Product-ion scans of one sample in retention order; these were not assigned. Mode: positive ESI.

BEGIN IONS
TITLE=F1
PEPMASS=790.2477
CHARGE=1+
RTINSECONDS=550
299.062 100
300.062 37
355.071 36
359.028 55
429.089 73
430.089 47
503.108 90
504.108 75
742.195 40
756.211 34
END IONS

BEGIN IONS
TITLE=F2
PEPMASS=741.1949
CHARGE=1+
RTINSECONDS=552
266.999 14
281.051 19
299.062 100
300.062 44
359.028 27
360.029 16
429.089 36
430.089 35
503.107 53
504.108 85
END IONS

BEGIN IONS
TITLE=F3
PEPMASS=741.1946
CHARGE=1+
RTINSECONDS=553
266.998 10
281.050 16
283.030 16
299.062 100
324.985 9
355.068 13
359.029 24
415.035 14
429.088 41
503.108 72
END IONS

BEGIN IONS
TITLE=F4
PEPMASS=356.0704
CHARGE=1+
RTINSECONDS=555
114.073 11
268.978 8
270.975 34
285.010 27
286.010 17
287.007 100
288.985 8
303.020 13
304.020 8
305.017 48
END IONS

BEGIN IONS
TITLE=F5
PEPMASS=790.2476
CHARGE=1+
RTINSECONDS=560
299.062 61
355.070 27
359.029 28
429.089 50
503.107 100
755.210 25
772.858 37
773.858 45
774.855 46
775.854 42
END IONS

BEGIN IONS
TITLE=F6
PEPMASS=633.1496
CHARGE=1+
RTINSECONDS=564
320.256 65
336.251 68
359.064 52
411.094 73
518.381 74
615.140 100
616.139 54
617.124 78
620.125 52
630.927 60
END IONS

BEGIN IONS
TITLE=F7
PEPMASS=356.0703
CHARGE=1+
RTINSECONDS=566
114.073 11
266.998 7
268.980 17
269.978 36
285.009 46
286.010 100
287.989 9
303.020 18
304.020 49
356.070 26
END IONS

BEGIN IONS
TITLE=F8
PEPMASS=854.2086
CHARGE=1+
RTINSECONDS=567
355.070 20
359.028 10
415.036 15
475.003 14
489.055 11
563.074 63
579.105 19
653.124 25
801.161 100
802.162 17
END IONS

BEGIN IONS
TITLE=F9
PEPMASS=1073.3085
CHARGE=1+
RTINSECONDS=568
355.070 100
356.070 53
357.067 32
359.028 36
371.101 27
429.089 63
430.089 41
431.086 25
445.120 27
503.108 27
END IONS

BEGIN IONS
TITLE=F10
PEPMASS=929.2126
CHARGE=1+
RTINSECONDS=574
326.984 45
355.071 38
356.071 42
357.067 70
358.068 44
359.066 36
430.090 40
431.086 100
432.087 74
433.083 56
END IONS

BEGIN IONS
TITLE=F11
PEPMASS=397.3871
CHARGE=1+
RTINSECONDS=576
67.054 2
71.085 2
81.070 4
82.073 1
85.101 2
95.085 2
123.117 3
158.154 100
159.157 50
397.387 26
END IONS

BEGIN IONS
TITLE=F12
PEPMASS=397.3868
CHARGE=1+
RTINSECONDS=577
67.054 2
71.085 3
81.070 4
82.073 2
85.101 2
95.085 2
123.117 1
158.154 100
159.157 54
397.386 27
END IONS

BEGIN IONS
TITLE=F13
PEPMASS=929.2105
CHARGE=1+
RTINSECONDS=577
326.984 44
356.070 42
357.067 68
358.068 48
373.098 35
429.088 36
430.089 46
431.086 100
432.087 83
433.084 68
END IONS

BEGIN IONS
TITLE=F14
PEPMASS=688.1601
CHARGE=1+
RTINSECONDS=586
355.070 4
359.029 3
371.101 5
415.037 13
489.056 16
505.087 18
549.023 3
579.105 4
637.093 40
653.124 100
END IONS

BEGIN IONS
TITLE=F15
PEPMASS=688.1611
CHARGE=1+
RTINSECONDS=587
415.037 43
489.056 34
505.087 27
549.022 17
637.093 86
638.094 48
639.092 19
653.124 100
654.125 76
655.123 42
END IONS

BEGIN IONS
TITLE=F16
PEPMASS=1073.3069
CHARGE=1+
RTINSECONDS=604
355.070 85
356.070 48
357.067 41
359.028 27
429.088 49
430.089 33
431.086 38
503.107 22
1039.269 100
1040.268 54
END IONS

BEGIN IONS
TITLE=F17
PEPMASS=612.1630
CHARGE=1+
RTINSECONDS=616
266.999 10
281.051 19
283.031 13
285.010 9
297.083 26
299.062 100
300.062 23
355.070 76
356.070 25
371.101 15
END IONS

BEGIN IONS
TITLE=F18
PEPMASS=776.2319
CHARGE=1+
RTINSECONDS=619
268.978 16
285.010 15
299.062 72
355.070 52
359.028 30
371.101 46
429.088 60
445.120 36
503.107 100
741.193 18
END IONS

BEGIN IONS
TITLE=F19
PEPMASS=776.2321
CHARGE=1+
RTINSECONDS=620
281.050 21
299.061 84
355.070 59
359.028 38
371.101 48
429.087 67
445.119 40
503.107 100
504.107 36
742.195 23
END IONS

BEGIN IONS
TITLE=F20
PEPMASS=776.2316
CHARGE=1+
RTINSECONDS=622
268.978 17
281.050 19
299.061 85
355.069 55
359.028 36
371.101 44
429.088 59
445.119 47
503.107 100
741.195 26
END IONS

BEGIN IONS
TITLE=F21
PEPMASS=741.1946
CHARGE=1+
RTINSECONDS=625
266.998 17
281.050 19
283.030 11
299.061 100
300.062 16
359.029 27
415.037 17
429.088 45
503.107 77
504.108 25
END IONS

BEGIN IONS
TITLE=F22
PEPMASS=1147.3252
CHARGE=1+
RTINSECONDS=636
355.070 68
356.070 30
359.028 32
429.088 100
430.089 55
431.086 30
503.106 28
504.107 27
1112.289 77
1113.287 43
END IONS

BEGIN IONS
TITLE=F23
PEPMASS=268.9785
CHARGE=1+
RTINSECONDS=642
268.979 100
268.994 30
END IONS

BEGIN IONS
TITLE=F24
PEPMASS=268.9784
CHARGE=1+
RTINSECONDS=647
107.926 2
110.041 2
112.904 2
113.107 2
118.111 2
205.821 2
217.798 2
240.253 2
261.264 2
268.979 100
END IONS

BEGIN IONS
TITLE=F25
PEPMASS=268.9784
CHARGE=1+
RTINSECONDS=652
119.020 2
221.981 2
268.979 100
END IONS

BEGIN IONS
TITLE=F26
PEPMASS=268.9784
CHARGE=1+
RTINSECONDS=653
114.048 4
140.088 3
158.097 3
165.129 3
171.201 4
175.912 3
242.009 3
255.978 3
268.978 100
END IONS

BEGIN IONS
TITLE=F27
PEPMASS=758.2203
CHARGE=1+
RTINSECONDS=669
266.999 25
281.051 22
299.061 100
300.061 29
344.976 28
359.028 48
415.036 31
429.088 35
503.107 30
504.107 23
END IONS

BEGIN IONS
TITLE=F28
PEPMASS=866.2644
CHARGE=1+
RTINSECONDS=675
299.061 20
355.069 100
356.070 56
357.066 30
359.028 16
371.101 13
429.088 18
430.089 13
445.119 12
504.108 12
END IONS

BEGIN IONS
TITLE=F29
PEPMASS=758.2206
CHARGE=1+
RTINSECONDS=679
266.999 27
281.051 23
299.062 100
300.062 26
344.976 29
359.028 49
415.036 35
429.088 38
503.107 31
504.108 21
END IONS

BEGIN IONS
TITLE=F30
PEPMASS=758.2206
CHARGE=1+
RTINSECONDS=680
266.999 26
281.051 24
299.062 100
300.062 29
344.976 30
359.028 50
415.037 33
429.089 38
503.108 30
504.108 23
END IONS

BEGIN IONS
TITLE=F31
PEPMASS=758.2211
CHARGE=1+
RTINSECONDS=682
266.999 26
281.051 23
299.062 100
300.062 24
344.976 29
359.028 48
415.036 36
429.089 35
503.107 33
504.108 20
END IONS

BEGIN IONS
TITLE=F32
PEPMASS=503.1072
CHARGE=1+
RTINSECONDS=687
149.045 24
167.055 48
239.095 14
265.994 5
281.051 13
283.031 6
299.062 100
341.693 5
344.976 28
359.028 8
END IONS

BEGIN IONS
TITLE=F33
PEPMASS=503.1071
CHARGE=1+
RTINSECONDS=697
149.045 23
167.055 45
171.838 7
239.096 12
239.790 8
281.051 11
283.030 10
299.062 100
300.867 7
344.976 32
END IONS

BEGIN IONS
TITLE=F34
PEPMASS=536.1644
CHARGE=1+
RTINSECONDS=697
180.063 6
281.050 18
299.061 77
314.810 6
344.217 6
435.525 6
503.107 95
519.138 100
519.940 11
520.935 18
END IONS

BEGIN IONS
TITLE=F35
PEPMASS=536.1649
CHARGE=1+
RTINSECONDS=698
281.051 19
299.062 100
300.062 26
301.058 7
359.028 7
415.037 19
416.037 7
503.108 36
504.108 28
505.105 15
END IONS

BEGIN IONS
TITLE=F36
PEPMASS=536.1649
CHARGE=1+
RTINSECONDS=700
281.051 20
299.062 100
300.062 24
301.058 7
359.028 7
415.036 20
416.037 7
503.107 34
504.108 24
505.105 12
END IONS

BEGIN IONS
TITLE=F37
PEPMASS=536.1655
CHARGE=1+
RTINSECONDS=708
221.084 2
239.095 3
281.051 15
283.031 3
296.332 2
299.062 95
359.029 3
415.036 7
503.108 100
519.139 81
END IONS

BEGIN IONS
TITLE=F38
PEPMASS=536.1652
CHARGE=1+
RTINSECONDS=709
281.051 20
299.062 100
300.062 27
301.058 8
359.029 6
415.037 19
416.037 8
503.108 33
504.108 27
505.106 15
END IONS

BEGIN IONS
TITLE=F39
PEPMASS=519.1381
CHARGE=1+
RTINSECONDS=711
281.051 19
283.031 5
299.062 100
300.062 18
301.058 4
359.028 7
415.037 20
416.037 6
503.107 24
504.108 11
END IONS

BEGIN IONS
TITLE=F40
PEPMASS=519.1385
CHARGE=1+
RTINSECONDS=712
281.051 19
282.051 4
283.031 5
299.062 100
300.062 20
359.029 7
415.037 19
416.037 6
503.108 21
504.108 10
END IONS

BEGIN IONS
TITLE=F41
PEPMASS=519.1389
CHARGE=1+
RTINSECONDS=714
281.051 18
282.051 3
283.030 5
299.061 100
300.062 18
359.028 7
415.036 20
416.037 5
503.107 23
504.108 11
END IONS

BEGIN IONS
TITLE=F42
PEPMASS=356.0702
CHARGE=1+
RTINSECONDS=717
114.073 12
268.978 19
269.978 35
285.010 50
286.010 100
286.989 6
287.988 10
303.020 20
304.020 43
356.070 21
END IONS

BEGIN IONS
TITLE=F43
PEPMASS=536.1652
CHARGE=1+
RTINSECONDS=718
281.051 19
283.031 6
299.062 100
300.062 20
359.029 6
415.037 19
416.037 5
503.108 42
504.108 22
505.106 9
END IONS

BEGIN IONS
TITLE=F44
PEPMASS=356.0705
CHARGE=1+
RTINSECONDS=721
114.073 9
268.979 15
269.978 34
285.010 39
286.010 100
286.989 6
287.989 11
303.020 22
304.021 44
356.070 23
END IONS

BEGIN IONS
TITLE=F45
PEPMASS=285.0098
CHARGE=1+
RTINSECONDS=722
112.077 3
150.960 3
219.169 3
228.862 2
234.149 3
256.050 2
263.308 3
266.999 8
268.978 85
285.010 100
END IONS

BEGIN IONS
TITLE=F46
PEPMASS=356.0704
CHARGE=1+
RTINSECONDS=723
114.073 11
268.978 21
269.978 38
285.010 48
286.010 100
286.989 4
287.988 8
303.020 17
304.020 47
356.070 23
END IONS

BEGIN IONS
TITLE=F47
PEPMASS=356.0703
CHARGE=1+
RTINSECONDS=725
114.073 11
268.978 19
269.978 34
285.009 46
286.009 100
287.989 13
303.020 20
304.020 46
340.040 4
356.070 20
END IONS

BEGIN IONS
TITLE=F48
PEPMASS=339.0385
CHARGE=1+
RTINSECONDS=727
101.853 2
114.073 6
125.873 2
186.050 2
222.886 2
243.066 2
252.941 3
323.007 23
330.168 2
339.039 100
END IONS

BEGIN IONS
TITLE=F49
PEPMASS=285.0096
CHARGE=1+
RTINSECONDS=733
53.010 3
115.880 3
132.064 3
146.955 3
200.999 3
216.144 3
232.774 3
267.000 7
268.978 73
285.009 100
END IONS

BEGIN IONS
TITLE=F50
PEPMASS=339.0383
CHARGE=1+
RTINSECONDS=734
114.073 9
136.895 2
196.015 2
197.221 2
200.992 2
259.989 2
294.060 3
323.007 14
324.846 2
339.038 100
END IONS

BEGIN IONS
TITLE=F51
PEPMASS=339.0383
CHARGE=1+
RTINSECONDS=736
114.073 7
152.173 3
168.053 2
189.942 2
216.828 3
242.077 2
270.283 3
296.365 2
323.007 15
339.039 100
END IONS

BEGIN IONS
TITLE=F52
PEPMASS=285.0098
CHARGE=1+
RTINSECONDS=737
54.928 4
113.106 4
149.162 4
173.915 4
179.202 4
192.956 4
265.285 4
266.999 7
268.978 89
285.010 100
END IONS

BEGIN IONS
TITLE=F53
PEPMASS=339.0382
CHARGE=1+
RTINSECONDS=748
103.059 3
114.073 6
128.065 3
137.130 3
230.977 3
272.801 3
276.765 3
287.810 3
323.006 14
339.038 100
END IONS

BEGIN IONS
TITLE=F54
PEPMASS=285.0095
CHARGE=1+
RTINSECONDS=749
81.056 4
97.861 4
109.088 4
151.200 4
193.190 4
200.951 4
222.869 4
266.999 9
268.978 68
285.009 100
END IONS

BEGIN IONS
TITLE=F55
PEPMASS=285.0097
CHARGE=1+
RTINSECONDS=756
85.077 4
121.084 4
122.114 4
123.860 5
160.207 6
184.081 4
194.165 6
268.978 74
274.866 4
285.009 100
END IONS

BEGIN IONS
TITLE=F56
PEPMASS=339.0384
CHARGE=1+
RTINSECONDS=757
109.103 3
114.073 7
122.885 3
132.999 3
133.851 3
201.900 3
201.958 3
274.849 3
323.007 18
339.038 100
END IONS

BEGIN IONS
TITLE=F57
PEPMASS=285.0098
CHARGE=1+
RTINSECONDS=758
71.976 4
113.995 4
118.002 5
133.052 5
160.173 5
221.748 5
252.093 5
268.978 77
272.203 5
285.010 100
END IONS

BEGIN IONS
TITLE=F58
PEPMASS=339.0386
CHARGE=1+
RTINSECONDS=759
114.073 5
119.860 3
124.163 4
160.929 4
178.968 3
255.315 3
294.897 3
297.317 3
323.007 19
339.038 100
END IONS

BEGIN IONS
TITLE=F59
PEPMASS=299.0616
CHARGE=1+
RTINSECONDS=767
92.034 18
187.154 18
257.830 29
268.022 18
275.841 82
276.874 36
282.051 100
283.046 69
293.849 19
299.062 44
END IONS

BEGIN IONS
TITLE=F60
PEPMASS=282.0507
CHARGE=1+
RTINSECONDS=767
91.057 24
144.114 22
163.942 24
165.167 24
185.020 31
210.867 22
225.964 22
249.787 24
268.000 46
282.051 100
END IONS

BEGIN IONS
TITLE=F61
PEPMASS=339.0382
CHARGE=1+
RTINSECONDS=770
109.053 3
114.073 3
182.823 3
184.810 4
220.757 4
235.077 3
323.006 14
324.348 3
328.903 3
339.038 100
END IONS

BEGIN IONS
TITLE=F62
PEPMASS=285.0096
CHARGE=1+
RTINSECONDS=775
57.023 6
72.005 7
119.894 6
139.843 6
147.168 6
170.015 6
197.828 6
267.001 12
268.978 83
285.010 100
END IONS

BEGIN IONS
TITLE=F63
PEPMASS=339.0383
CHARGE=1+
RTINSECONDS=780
145.923 4
157.194 4
185.020 4
186.125 4
232.276 4
240.852 4
256.958 3
272.744 4
323.006 18
339.038 100
END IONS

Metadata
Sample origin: Cyanobacteria
MS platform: LTQ Orbitrap Elite
Preparation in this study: LTQ Orbitrap Elite, high-resolution Orbitrap readout; targeted and DDA MS2 and MS3 with HCD and CID fragmentation.
Run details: method: DDA MS3; run type: standard; material: toronamide
Data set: Toronamide high-resolution MS2 and MS3
